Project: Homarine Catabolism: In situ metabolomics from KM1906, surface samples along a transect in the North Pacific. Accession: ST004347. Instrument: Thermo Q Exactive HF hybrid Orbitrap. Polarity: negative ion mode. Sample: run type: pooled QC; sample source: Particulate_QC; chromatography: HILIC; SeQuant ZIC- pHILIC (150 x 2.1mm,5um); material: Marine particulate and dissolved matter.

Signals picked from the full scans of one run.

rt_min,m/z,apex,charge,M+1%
12.32,132.056,5.9e5,-,-
12.33,75.993,8.4e5,-,-
12.44,121.043,3.9e6,-,-
12.44,117.018,7.6e5,-,-
12.47,75.993,8.4e5,-,-
12.47,352.146,4.8e5,-,-
12.50,353.150,3.6e6,-,-
12.50,96.976,5.5e5,-,-
12.56,109.040,6.9e5,-,-
12.57,95.979,8.2e5,-,-
12.59,171.015,4.1e5,-,-
12.62,415.146,6.0e5,1,22
12.63,106.040,3.6e6,1,5
12.63,107.035,1.2e6,-,-
12.63,109.040,9.6e5,-,-
12.63,83.024,9.6e5,-,-
12.63,91.029,6.2e5,-,-
12.63,145.051,4.9e5,-,-
12.65,132.056,9.3e5,1,9
12.74,75.993,8.2e5,1,8
12.74,96.976,5.8e5,-,-
12.77,214.081,4.8e5,-,-
12.79,61.987,1.7e6,-,-
12.80,96.976,5.6e5,-,-
12.85,61.987,1.7e6,-,-
12.85,95.979,8.5e5,-,-
12.86,75.993,8.2e5,-,-
12.86,91.029,5.5e5,-,-
12.88,107.035,8.6e5,-,-
12.89,165.019,6.7e6,1,9
12.92,121.029,1.4e6,-,-
12.95,106.040,1.9e6,-,-
13.01,75.993,8.3e5,-,-
13.03,95.979,7.6e5,-,-
13.04,61.987,1.8e6,-,-
13.07,95.979,7.9e5,-,-
13.09,133.013,9.3e5,1,5
13.12,61.987,1.6e6,-,-
13.12,61.017,4.8e5,-,-
13.16,96.959,1.1e6,-,-
13.16,78.918,6.2e5,-,-
13.19,95.979,6.9e5,-,-
13.22,96.976,5.5e5,-,-
13.24,95.979,7.7e5,-,-
13.28,75.993,9.1e5,-,-
13.33,61.987,1.8e6,-,-
13.36,80.964,4.5e5,-,-
13.36,158.008,4.2e5,-,-
13.37,76.990,9.8e5,-,-
13.42,132.983,1.8e6,-,-
13.45,95.979,7.1e5,-,-
13.48,61.987,1.6e6,-,-
13.51,134.981,5.6e5,-,-
13.51,96.976,4.9e5,-,-
13.53,61.017,5.7e5,-,-
13.53,80.964,4.1e5,-,-
13.56,75.993,8.6e5,-,-
13.56,134.960,6.1e5,-,-
13.62,133.984,4.6e5,-,-
13.68,95.979,6.7e5,-,-
13.69,96.959,5.6e5,-,-
13.71,75.993,9.5e5,-,-
13.71,76.990,9.5e5,-,-
13.75,106.040,1.9e6,1,4
13.75,107.035,6.1e5,-,-
13.75,109.040,4.7e5,-,-
13.80,252.915,1.4e6,-,-
13.80,200.986,7.8e5,-,-
13.81,171.991,2.3e6,-,-
13.81,168.981,5.0e5,-,-
13.83,140.976,1.3e6,-,-
13.83,283.265,5.2e5,-,-
13.84,118.941,1.7e6,-,-
13.84,137.940,1.3e6,-,-
13.86,256.877,4.1e5,-,-
13.89,216.897,7.6e6,-,-
13.89,218.894,1.5e6,-,-
13.90,215.074,5.3e5,-,-
13.92,95.983,8.6e5,-,-
13.93,97.009,5.2e6,-,-
13.93,236.884,1.2e6,-,-
13.93,195.069,8.0e5,-,-
13.95,96.909,5.3e6,-,-
13.95,534.766,1.0e6,-,-
13.95,194.784,7.7e5,-,-
13.95,184.007,6.3e5,-,-
13.96,97.010,3.3e6,-,-
13.96,254.894,1.0e6,-,-
13.98,625.793,1.1e6,-,-
13.98,255.233,6.5e5,-,-
14.01,96.977,3.0e6,-,-
14.01,96.712,2.2e6,-,-
14.01,97.207,2.2e6,-,-
14.01,510.799,1.2e6,-,-
14.01,414.828,1.1e6,-,-
14.02,100.959,9.0e5,-,-
14.04,81.952,1.2e6,-,-
14.05,330.842,8.3e6,-,-
14.05,216.909,5.1e6,-,-
14.05,176.916,4.5e6,-,-
14.05,412.832,3.4e6,-,-
14.05,227.028,1.4e6,-,-
14.05,390.863,9.6e5,-,-
14.05,97.029,9.0e5,-,-
14.05,505.857,8.9e5,-,-
14.07,314.865,4.3e7,1,16
14.07,79.956,1.2e7,-,-
14.07,195.927,6.7e6,-,-
14.07,292.895,4.2e6,-,-
14.07,318.857,1.2e6,-,-
14.07,407.889,8.2e5,-,-
14.08,194.927,3.7e8,1,0
14.08,428.809,9.1e5,-,-
14.10,96.959,2.1e9,1,0
14.10,232.874,1.7e6,-,-
14.10,532.768,1.7e6,-,-
14.10,107.944,1.3e6,-,-
14.10,527.826,8.7e5,-,-
14.11,97.958,1.7e7,-,-
14.11,174.937,4.5e6,-,-
14.11,332.838,1.3e6,-,-
14.11,642.820,1.1e6,-,-
14.11,198.919,8.2e5,-,-
14.11,95.951,7.8e5,-,-
14.13,470.885,1.4e6,-,-
14.13,96.870,1.0e6,-,-
14.13,218.905,7.7e5,-,-
14.14,213.073,8.7e5,-,-
14.14,178.912,7.1e5,-,-
14.15,156.996,1.4e6,-,-
14.15,533.769,7.5e5,-,-
14.19,96.712,1.9e6,-,-
14.19,434.815,6.4e5,-,-
14.19,98.965,4.9e5,-,-
14.20,548.746,5.3e5,-,-
14.20,195.069,4.8e5,-,-
14.22,512.796,5.9e5,-,-
14.26,227.025,8.0e5,-,-
14.26,97.030,4.3e5,-,-
14.28,128.034,7.5e5,-,-
14.32,97.010,1.8e6,-,-
14.32,205.159,4.7e5,-,-
14.35,217.897,1.3e6,-,-
14.35,61.017,1.3e6,-,-
14.37,434.800,4.2e5,-,-
14.39,74.993,2.2e6,-,-
14.42,106.040,2.8e6,-,-
14.42,107.035,1.0e6,-,-
14.42,83.024,7.6e5,-,-
14.42,96.712,6.9e5,-,-
14.42,256.877,4.6e5,-,-
14.46,136.939,9.2e6,-,-
14.46,118.941,1.6e6,-,-
14.46,138.937,1.2e6,-,-
14.47,152.917,2.1e6,-,-
14.47,109.040,7.4e5,-,-
14.47,132.056,5.6e5,-,-
14.52,95.979,7.9e5,-,-
14.55,61.987,1.8e6,-,-
14.58,191.019,8.4e5,-,-
14.61,252.915,1.8e6,-,-
14.61,270.926,7.7e5,-,-
14.64,75.993,8.2e5,-,-
14.75,61.987,1.5e6,-,-
14.78,80.964,6.1e5,-,-
14.79,248.973,1.9e7,-,-
14.79,314.865,3.9e6,-,-
14.79,97.958,1.5e6,-,-
14.79,134.894,1.4e6,-,-
14.79,79.956,1.3e6,-,-
14.79,216.909,1.0e6,-,-
14.79,80.916,7.7e5,-,-
14.79,97.009,5.7e5,-,-
14.79,96.908,5.1e5,-,-
14.79,78.918,4.8e5,-,-
14.81,96.969,5.1e5,-,-
14.85,61.017,5.9e5,-,-
14.87,61.987,1.5e6,-,-
14.91,75.993,8.1e5,-,-
14.93,107.035,7.5e5,-,-
14.94,83.024,5.7e5,-,-
14.97,75.993,8.7e5,-,-
15.03,272.884,5.7e5,-,-
15.05,61.987,1.5e6,-,-
15.08,76.990,9.5e5,-,-
15.19,106.040,2.3e6,-,-
15.19,76.990,9.7e5,-,-
15.19,75.993,8.3e5,-,-
15.19,95.979,6.7e5,-,-
15.19,132.056,5.6e5,-,-
15.34,194.927,5.7e6,-,-
15.34,61.987,1.3e6,-,-
15.34,80.916,7.3e5,-,-
15.34,134.894,6.6e5,-,-
15.34,78.918,5.7e5,-,-
15.46,214.080,4.6e5,-,-
15.55,61.987,1.4e6,-,-
15.59,75.993,9.1e5,-,-
15.59,107.035,7.0e5,-,-
15.59,109.040,6.4e5,-,-
15.64,98.955,8.4e5,-,-
15.65,194.906,2.6e6,-,-
15.71,116.928,2.4e6,-,-
15.71,76.990,1.1e6,-,-
15.73,214.081,5.4e5,-,-
15.73,195.906,4.6e5,-,-
15.74,96.976,4.9e5,-,-
15.77,134.981,5.1e5,-,-
15.82,96.976,4.9e5,-,-
15.85,83.024,6.5e5,-,-
15.87,106.040,1.6e6,1,6
15.87,109.040,5.9e5,-,-
15.87,107.035,5.4e5,-,-
15.88,75.993,8.8e5,-,-
15.88,96.976,4.5e5,-,-
16.06,133.984,4.5e5,-,-
16.08,61.017,4.7e5,-,-
16.09,76.990,1.1e6,-,-
16.18,61.017,5.1e5,-,-
16.20,61.987,1.2e6,-,-
16.20,75.993,9.8e5,-,-
16.21,116.927,7.9e5,-,-
16.26,61.987,1.2e6,-,-
16.32,133.984,4.7e5,-,-
16.32,214.081,4.4e5,-,-
16.36,76.990,1.1e6,-,-
16.52,75.993,8.9e5,1,6
16.53,61.017,4.7e5,-,-
16.56,116.928,3.8e6,-,-
16.56,106.040,2.3e6,1,5
16.56,107.035,8.8e5,-,-
16.56,109.040,6.9e5,-,-
16.56,83.024,6.4e5,-,-
16.56,132.056,4.6e5,-,-
16.59,194.906,3.6e6,-,-
16.61,272.884,5.5e5,-,-
16.61,117.928,4.2e5,1,10
16.62,134.960,6.0e5,-,-
16.62,195.906,5.5e5,-,-
16.65,75.993,9.4e5,-,-
16.71,96.959,2.1e7,-,-
16.71,136.939,1.9e6,-,-
16.71,98.955,9.5e5,-,-
16.71,134.894,7.8e5,-,-
16.71,80.916,6.4e5,-,-
16.71,78.918,5.7e5,-,-
16.73,61.987,1.2e6,-,-
16.74,75.993,8.9e5,-,-
16.76,95.979,6.7e5,-,-
16.88,96.976,4.8e5,-,-
16.89,76.990,1.0e6,-,-
16.92,107.035,4.7e5,-,-
16.95,61.987,1.2e6,-,-
16.95,96.976,4.6e5,-,-
17.00,61.987,1.1e6,-,-
17.01,116.928,1.1e6,-,-
17.05,134.960,6.0e5,-,-
17.09,75.993,9.7e5,-,-
17.11,76.990,1.0e6,-,-
17.20,133.984,5.3e5,-,-
17.20,96.976,4.7e5,-,-
17.26,75.993,9.5e5,-,-
17.31,95.979,6.2e5,-,-
17.37,61.987,1.2e6,-,-
17.37,80.916,4.7e5,-,-
17.38,75.993,9.3e5,-,-
17.40,83.024,6.7e5,-,-
17.44,61.987,9.8e5,-,-
17.58,106.040,3.1e6,1,4
17.58,96.959,2.8e6,-,-
17.58,107.035,1.2e6,-,-
17.58,61.987,1.0e6,-,-
17.58,109.040,8.2e5,-,-
17.58,132.056,5.6e5,-,-
17.58,145.051,5.0e5,-,-
17.58,91.029,4.5e5,-,-
17.61,96.959,1.4e6,-,-
17.64,95.979,6.4e5,-,-
17.71,106.040,1.5e6,-,-
17.71,75.993,9.8e5,-,-
17.71,138.931,5.7e5,-,-
17.77,238.892,5.3e6,-,-
17.77,118.941,1.8e6,-,-
17.77,158.925,1.4e6,-,-
17.77,96.959,1.3e6,-,-
17.77,138.931,7.2e5,-,-
17.80,78.958,4.7e5,-,-
17.83,75.993,9.8e5,-,-
17.91,95.979,6.2e5,-,-
17.96,76.990,1.1e6,-,-
18.00,96.959,4.1e6,-,-
18.00,76.990,1.1e6,-,-
18.08,61.987,1.1e6,-,-
18.12,75.993,1.0e6,-,-
18.18,96.959,1.6e6,-,-
18.23,173.104,6.0e5,-,-
18.24,214.080,4.1e5,-,-
18.30,61.987,1.1e6,-,-
18.36,183.112,5.5e5,-,-
18.36,137.940,4.2e5,-,-
18.41,96.959,1.1e6,-,-
18.42,76.990,1.2e6,-,-
18.50,106.040,1.2e6,-,-
18.51,135.944,9.3e5,-,-
18.53,214.082,4.3e5,-,-
18.65,96.959,1.1e6,-,-
18.74,76.990,1.1e6,-,-
18.74,95.979,6.2e5,-,-
18.76,214.081,4.2e5,-,-
18.77,96.959,1.0e6,-,-
18.79,61.987,1.1e6,-,-
18.82,76.990,1.1e6,-,-
18.82,75.993,1.0e6,-,-
18.88,106.040,2.2e6,-,-
18.89,96.959,1.3e6,-,-
18.91,61.987,1.0e6,-,-
18.91,96.976,4.6e5,-,-
19.07,75.993,9.7e5,-,-
19.09,76.990,1.1e6,-,-
19.09,96.959,1.0e6,-,-
19.10,107.035,7.7e5,-,-
19.13,61.987,1.0e6,-,-
19.16,83.024,9.9e5,-,-
19.24,107.035,1.1e6,-,-
19.25,76.990,1.2e6,-,-
19.28,75.993,9.7e5,-,-
19.39,133.984,5.5e5,-,-
19.41,83.024,1.2e6,-,-
19.51,75.993,9.3e5,-,-
19.53,107.035,1.4e6,1,6
19.53,132.056,9.2e5,1,8
19.53,133.984,5.3e5,-,-
19.53,131.035,4.2e5,-,-
19.56,106.040,3.8e6,-,-
19.56,109.040,1.4e6,-,-
19.56,91.029,7.4e5,-,-
19.56,68.013,6.1e5,-,-
19.56,145.051,5.4e5,1,10
19.56,122.035,4.5e5,-,-
19.56,163.062,4.4e5,-,-
19.60,96.959,8.3e5,-,-
19.63,75.993,1.0e6,-,-
19.63,61.987,9.9e5,-,-
19.65,96.976,4.2e5,-,-
19.68,91.029,7.3e5,-,-
19.75,109.040,1.4e6,1,8
19.75,83.024,1.3e6,-,-
19.75,68.013,6.6e5,-,-
19.75,65.013,5.9e5,-,-
19.75,148.051,5.0e5,-,-
19.75,66.009,4.5e5,-,-
19.75,134.035,4.2e5,-,-
19.75,82.029,4.2e5,-,-
19.81,61.987,9.6e5,-,-
19.87,75.993,1.0e6,-,-
19.92,106.040,1.8e6,-,-
19.95,76.990,1.2e6,-,-
19.98,75.993,9.9e5,-,-
20.08,75.993,1.0e6,-,-
20.10,61.987,9.4e5,-,-
20.14,75.993,1.0e6,-,-
20.19,61.987,9.7e5,-,-
20.21,134.960,5.9e5,-,-
20.34,214.080,4.3e5,1,16
20.37,61.987,9.3e5,-,-
20.46,61.987,9.8e5,-,-
20.48,75.993,1.0e6,-,-
20.48,95.979,5.8e5,-,-
20.55,133.984,6.1e5,-,-
20.67,134.960,5.9e5,-,-
20.72,75.993,1.0e6,-,-
20.72,61.987,8.8e5,-,-
20.78,95.979,5.9e5,-,-
20.81,61.987,1.0e6,-,-
20.99,75.993,1.0e6,-,-
21.04,106.040,2.1e6,-,-
21.11,61.987,9.1e5,-,-
21.16,75.993,1.1e6,-,-
21.19,106.040,2.2e6,-,-
21.19,109.040,9.1e5,-,-
21.19,83.024,8.5e5,-,-
21.28,61.987,8.4e5,-,-
21.28,132.056,5.6e5,-,-
21.31,95.979,6.2e5,-,-
21.38,61.987,9.7e5,-,-
21.41,109.040,1.2e6,-,-
21.43,75.993,1.1e6,-,-
21.44,91.029,6.0e5,-,-
21.44,122.035,4.4e5,-,-
21.65,109.040,1.5e6,-,-
21.65,65.013,5.7e5,-,-
21.73,66.009,4.3e5,-,-
21.76,109.040,1.7e6,1,6
21.76,107.035,1.6e6,-,-
21.76,132.056,1.0e6,-,-
21.76,122.035,5.5e5,-,-
21.84,95.979,6.2e5,-,-
